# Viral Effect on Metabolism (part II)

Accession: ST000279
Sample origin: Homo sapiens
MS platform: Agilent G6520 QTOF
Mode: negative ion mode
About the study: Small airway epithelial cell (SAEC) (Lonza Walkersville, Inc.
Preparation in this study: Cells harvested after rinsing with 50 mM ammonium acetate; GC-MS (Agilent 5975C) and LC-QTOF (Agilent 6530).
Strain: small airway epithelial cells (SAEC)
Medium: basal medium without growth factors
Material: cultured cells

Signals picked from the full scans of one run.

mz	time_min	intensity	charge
499.286	15.06	1.5e3	-
429.258	15.06	1.4e3	-
557.332	15.08	1.4e3	-
210.921	15.08	1.2e3	-
287.225	15.10	1.9e3	-
178.986	15.10	1.8e3	-
663.367	15.10	1.5e3	-
446.265	15.11	2.2e3	-
280.986	15.11	2.2e3	-
343.213	15.11	1.4e3	-
373.224	15.11	1.3e3	-
318.149	15.13	2.3e3	-
462.279	15.13	2.0e3	-
397.144	15.13	1.3e3	-
505.279	15.13	1.2e3	-
367.068	15.13	1.2e3	-
491.288	15.15	1.5e3	-
492.313	15.15	1.3e3	-
271.081	15.16	2.6e3	-
312.988	15.16	2.4e3	-
375.184	15.16	1.9e3	-
621.360	15.16	1.8e3	-
516.296	15.16	1.5e3	-
593.336	15.16	1.4e3	-
495.283	15.16	1.4e3	-
457.283	15.16	1.3e3	-
756.458	15.16	1.3e3	-
419.266	15.18	2.1e3	-
420.256	15.18	1.9e3	-
263.106	15.20	2.2e3	-
287.223	15.20	1.9e3	-
361.191	15.20	1.8e3	-
530.300	15.20	1.4e3	-
451.307	15.20	1.3e3	-
315.198	15.21	1.6e3	-
176.932	15.21	1.4e3	-
176.979	15.21	1.3e3	-
306.148	15.21	1.2e3	-
145.037	15.21	1.2e3	-
359.201	15.23	1.9e3	-
343.201	15.23	1.3e3	-
307.014	15.23	1.3e3	-
438.966	15.25	2.1e3	-
462.285	15.25	1.9e3	-
423.326	15.25	1.9e3	-
287.046	15.25	1.4e3	-
383.126	15.25	1.3e3	-
474.275	15.26	1.8e3	-
235.180	15.26	1.7e3	-
309.090	15.26	1.5e3	-
388.134	15.26	1.4e3	-
321.207	15.28	2.2e3	-
230.993	15.28	2.1e3	-
485.268	15.28	1.4e3	-
235.048	15.28	1.3e3	-
540.317	15.30	1.8e3	-
377.189	15.30	1.8e3	-
263.045	15.30	1.7e3	-
235.112	15.30	1.4e3	-
365.112	15.31	2.0e3	-
164.013	15.31	1.6e3	-
294.185	15.31	1.4e3	-
366.984	15.31	1.3e3	-
287.148	15.31	1.3e3	-
397.142	15.31	1.3e3	-
474.279	15.33	2.1e3	-
600.379	15.33	1.9e3	-
287.229	15.33	1.9e3	-
565.322	15.33	1.8e3	-
431.265	15.33	1.7e3	-
351.013	15.35	2.1e3	-
369.104	15.35	1.8e3	-
278.155	15.35	1.7e3	-
294.180	15.35	1.6e3	-
457.290	15.35	1.5e3	-
210.974	15.36	1.5e3	-
345.009	15.36	1.4e3	-
245.102	15.36	1.4e3	-
199.171	15.38	1.6e3	-
180.993	15.40	2.2e3	-
338.972	15.40	1.9e3	-
511.293	15.41	2.0e3	-
344.008	15.43	2.0e3	-
392.245	15.43	1.5e3	-
241.109	15.43	1.3e3	-
446.268	15.45	2.0e3	-
537.329	15.45	1.6e3	-
345.088	15.46	1.7e3	-
663.361	15.46	1.4e3	-
603.346	15.46	1.4e3	-
491.284	15.46	1.3e3	-
590.353	15.46	1.3e3	-
178.045	15.46	1.2e3	-
161.046	15.48	2.4e3	-
375.182	15.48	1.8e3	-
621.358	15.48	1.7e3	-
232.181	15.48	1.6e3	-
281.249	15.48	1.4e3	-
502.348	15.48	1.4e3	-
203.056	15.48	1.3e3	-
301.236	15.50	1.7e3	-
203.091	15.51	1.8e3	-
189.076	15.51	1.8e3	-
637.356	15.51	1.4e3	-
499.286	15.51	1.4e3	-
235.109	15.51	1.4e3	-
621.350	15.51	1.4e3	-
261.128	15.53	2.5e3	-
217.104	15.53	2.4e3	-
365.108	15.53	1.8e3	-
255.024	15.53	1.6e3	-
311.170	15.53	1.5e3	-
369.099	15.53	1.3e3	-
288.976	15.55	2.6e3	-
415.279	15.55	2.0e3	-
253.217	15.55	1.5e3	-
309.085	15.55	1.5e3	-
502.256	15.55	1.3e3	-
373.225	15.55	1.2e3	-
156.948	15.56	2.5e3	-
145.049	15.56	2.1e3	-
221.029	15.56	2.0e3	-
272.153	15.56	1.5e3	-
263.043	15.58	1.7e3	-
171.103	15.58	1.6e3	-
287.226	15.61	2.2e3	-
488.293	15.61	1.9e3	-
194.985	15.61	1.8e3	-
241.218	15.61	1.6e3	-
277.060	15.61	1.5e3	-
699.428	15.61	1.4e3	-
189.072	15.61	1.4e3	-
299.220	15.61	1.2e3	-
451.308	15.61	1.2e3	-
471.268	15.63	1.9e3	-
230.993	15.63	1.9e3	-
201.113	15.63	1.8e3	-
210.917	15.63	1.8e3	-
325.177	15.63	1.7e3	-
430.248	15.63	1.6e3	-
492.321	15.63	1.5e3	-
229.144	15.63	1.3e3	-
464.291	15.63	1.3e3	-
152.047	15.65	2.6e3	-
186.976	15.65	2.0e3	-
537.336	15.65	1.5e3	-
389.262	15.65	1.4e3	-
477.325	15.66	2.0e3	-
485.267	15.66	1.5e3	-
392.242	15.66	1.5e3	-
478.315	15.66	1.3e3	-
215.126	15.66	1.3e3	-
144.994	15.68	2.5e3	-
263.105	15.68	1.7e3	-
501.272	15.68	1.4e3	-
285.204	15.68	1.3e3	-
492.328	15.70	1.5e3	-
537.329	15.70	1.2e3	-
490.301	15.71	2.4e3	-
460.309	15.71	2.3e3	-
195.036	15.71	1.9e3	-
491.292	15.71	1.5e3	-
503.286	15.71	1.5e3	-
347.006	15.71	1.3e3	-
286.097	15.71	1.3e3	-
301.237	15.73	1.7e3	-
517.282	15.73	1.6e3	-
464.298	15.73	1.6e3	-
377.192	15.73	1.4e3	-
263.039	15.75	1.8e3	-
286.103	15.75	1.3e3	-
446.275	15.78	1.9e3	-
294.183	15.78	1.6e3	-
210.916	15.78	1.5e3	-
499.288	15.78	1.2e3	-
145.037	15.80	1.3e3	-
488.290	15.81	1.8e3	-
345.092	15.81	1.4e3	-
267.046	15.81	1.3e3	-
650.422	15.83	1.6e3	-
531.095	15.83	1.2e3	-
511.299	15.85	1.6e3	-
259.025	15.86	1.4e3	-
132.999	15.90	2.5e3	-
363.010	15.90	2.4e3	-
325.186	15.91	1.3e3	-
134.917	15.93	2.5e3	-
171.098	15.93	1.6e3	-
697.353	15.93	1.4e3	-
490.293	15.93	1.3e3	-
697.345	15.95	1.4e3	-
225.076	15.96	1.8e3	-
138.984	15.96	1.4e3	-
194.982	15.98	1.2e3	-
270.938	16.00	1.4e3	-
464.288	16.00	1.2e3	-
288.955	16.01	1.6e3	-
451.312	16.01	1.3e3	-
511.293	16.03	1.5e3	-
267.146	16.03	1.5e3	-
336.899	16.03	1.3e3	3
415.279	16.05	1.7e3	-
420.260	16.05	1.5e3	-
312.988	16.05	1.5e3	-
457.295	16.05	1.3e3	-
287.224	16.06	2.0e3	-
329.035	16.06	1.3e3	-
538.325	16.08	1.3e3	-
210.973	16.08	1.3e3	-
515.288	16.08	1.2e3	-
225.076	16.10	1.6e3	-
621.358	16.10	1.4e3	-
533.265	16.10	1.2e3	-
490.304	16.15	1.8e3	-
430.250	16.15	1.3e3	-
609.352	16.16	2.6e3	-
336.899	16.16	1.4e3	-
487.286	16.18	2.5e3	-
230.990	16.18	1.8e3	-
286.102	16.20	1.3e3	-
537.338	16.21	1.3e3	-
287.228	16.30	1.7e3	-
303.217	16.30	1.6e3	-
263.035	16.31	1.4e3	-
369.001	16.31	1.3e3	-
132.996	16.36	2.0e3	-
143.013	16.38	1.8e3	-
478.315	16.38	1.3e3	-
319.263	16.41	1.2e3	-
273.243	16.46	1.8e3	-
240.871	16.50	1.3e3	-
162.894	16.51	1.2e3	-
271.028	16.53	1.7e3	-
253.218	16.55	1.3e3	-
420.263	16.56	1.6e3	-
431.276	16.58	1.5e3	-
225.074	16.58	1.3e3	-
609.359	16.60	2.4e3	-
415.276	16.60	1.7e3	-
176.931	16.60	1.4e3	-
423.323	16.61	1.9e3	-
122.969	16.61	1.5e3	-
457.289	16.61	1.4e3	-
430.254	16.61	1.2e3	-
230.991	16.63	1.6e3	-
650.421	16.63	1.4e3	-
291.102	16.66	1.5e3	-
225.079	16.66	1.5e3	-
451.310	16.66	1.5e3	-
538.331	16.66	1.4e3	-
178.987	16.66	1.3e3	-
462.290	16.68	1.7e3	-
430.248	16.68	1.2e3	-
485.267	16.70	1.4e3	-
303.218	16.71	1.5e3	-
621.358	16.71	1.4e3	1
492.326	16.73	1.4e3	-
171.104	16.75	1.2e3	-
564.346	16.76	1.5e3	-
603.347	16.78	1.2e3	-
330.990	16.80	1.6e3	-
537.334	16.80	1.3e3	-
515.287	16.80	1.3e3	-
464.296	16.81	1.3e3	-
317.234	16.81	1.3e3	-
287.227	16.83	2.2e3	-
423.328	16.83	1.9e3	-
415.282	16.83	1.8e3	-
457.290	16.83	1.5e3	-
431.271	16.85	1.5e3	-
462.284	16.85	1.5e3	-
517.291	16.85	1.3e3	-
474.285	16.90	1.7e3	-
210.974	16.90	1.2e3	-
492.325	16.91	1.5e3	-
263.105	16.91	1.4e3	-
462.289	16.93	1.6e3	-
195.038	16.95	1.3e3	-
310.904	16.96	1.3e3	-
446.277	16.98	1.9e3	-
538.328	16.98	1.5e3	-
325.023	16.98	1.3e3	-
186.983	17.00	2.1e3	-
225.076	17.00	1.6e3	-
488.291	17.00	1.5e3	-
389.267	17.00	1.4e3	-
271.030	17.01	2.6e3	-
271.081	17.01	2.1e3	-
436.284	17.01	2.1e3	-
173.079	17.01	1.4e3	-
538.325	17.01	1.4e3	-
287.230	17.03	1.7e3	-
270.938	17.03	1.3e3	-
61.990	17.05	1.6e3	-
230.995	17.05	1.5e3	-
211.065	17.05	1.4e3	-
474.281	17.06	1.8e3	-
392.242	17.10	1.5e3	-
286.048	17.10	1.5e3	-
491.279	17.11	1.4e3	-
423.322	17.13	2.1e3	-
186.978	17.16	2.1e3	-
278.153	17.16	1.4e3	-
531.277	17.16	1.4e3	-
176.930	17.16	1.4e3	-
538.330	17.16	1.3e3	-
286.051	17.18	1.5e3	-
419.272	17.20	2.2e3	-
321.204	17.20	1.7e3	-
462.282	17.21	1.7e3	-
230.992	17.21	1.5e3	-
299.221	17.21	1.4e3	-
565.324	17.23	1.8e3	-
445.286	17.25	2.2e3	-
205.055	17.28	2.4e3	-
445.289	17.28	2.3e3	-
259.226	17.28	1.6e3	-
699.429	17.28	1.3e3	-
436.288	17.30	1.5e3	-
134.975	17.30	1.3e3	-
478.312	17.30	1.2e3	-
446.275	17.31	1.6e3	-
225.078	17.35	1.5e3	-
120.037	17.36	2.5e3	-
601.335	17.36	1.5e3	1
464.299	17.36	1.3e3	-
637.353	17.36	1.2e3	-
431.276	17.38	1.7e3	-
271.081	17.40	2.3e3	-
419.269	17.40	2.1e3	-
361.191	17.40	1.7e3	-
176.932	17.40	1.5e3	-
171.103	17.40	1.4e3	-
255.023	17.41	1.4e3	-
418.252	17.43	2.3e3	-
490.303	17.45	1.7e3	-
234.922	17.46	1.4e3	-
286.101	17.46	1.3e3	-
514.300	17.48	2.0e3	-
462.289	17.50	1.7e3	-
515.294	17.50	1.7e3	-
501.272	17.50	1.3e3	-
325.020	17.51	1.8e3	-
303.218	17.51	1.6e3	-
564.347	17.51	1.4e3	-
299.220	17.51	1.3e3	-
321.203	17.53	1.7e3	-
430.250	17.55	1.4e3	-
377.189	17.55	1.3e3	-
287.226	17.56	2.4e3	-
609.355	17.58	2.6e3	-
230.994	17.58	1.5e3	-
621.357	17.58	1.5e3	1
537.335	17.58	1.3e3	-
233.925	17.60	1.5e3	-
491.289	17.60	1.3e3	-
517.287	17.61	1.5e3	-
315.218	17.61	1.3e3	-
262.076	17.63	1.6e3	-
464.293	17.66	1.4e3	-
345.088	17.66	1.2e3	-
583.349	17.68	2.5e3	-
446.269	17.68	1.5e3	-
235.110	17.68	1.4e3	-
511.294	17.70	1.8e3	-
415.279	17.71	1.9e3	-
305.267	17.71	1.3e3	-
330.994	17.73	2.2e3	-
319.264	17.73	1.6e3	-
234.926	17.75	1.4e3	-
502.349	17.75	1.3e3	-
235.112	17.76	1.5e3	-
274.054	17.78	1.5e3	-
180.995	17.80	1.6e3	-
345.011	17.80	1.4e3	-
499.289	17.80	1.2e3	-
474.282	17.81	1.9e3	-
471.269	17.81	1.3e3	-
485.266	17.83	1.7e3	-
477.330	17.85	2.4e3	-
186.977	17.85	2.4e3	-
406.248	17.85	2.0e3	-
278.155	17.85	1.6e3	-
537.334	17.85	1.5e3	-
297.203	17.86	2.5e3	-
267.149	17.86	1.4e3	-
196.038	17.90	1.3e3	-
499.277	17.90	1.3e3	-
171.139	17.91	2.1e3	-
511.298	17.91	1.7e3	-
321.201	17.91	1.5e3	-
420.262	17.93	1.4e3	-
392.245	17.93	1.4e3	-
564.342	17.93	1.4e3	-
610.353	17.93	1.2e3	-
566.315	17.95	1.3e3	-
263.042	17.96	1.7e3	-
592.332	17.96	1.6e3	-
451.309	17.96	1.6e3	-
423.322	17.98	1.7e3	-
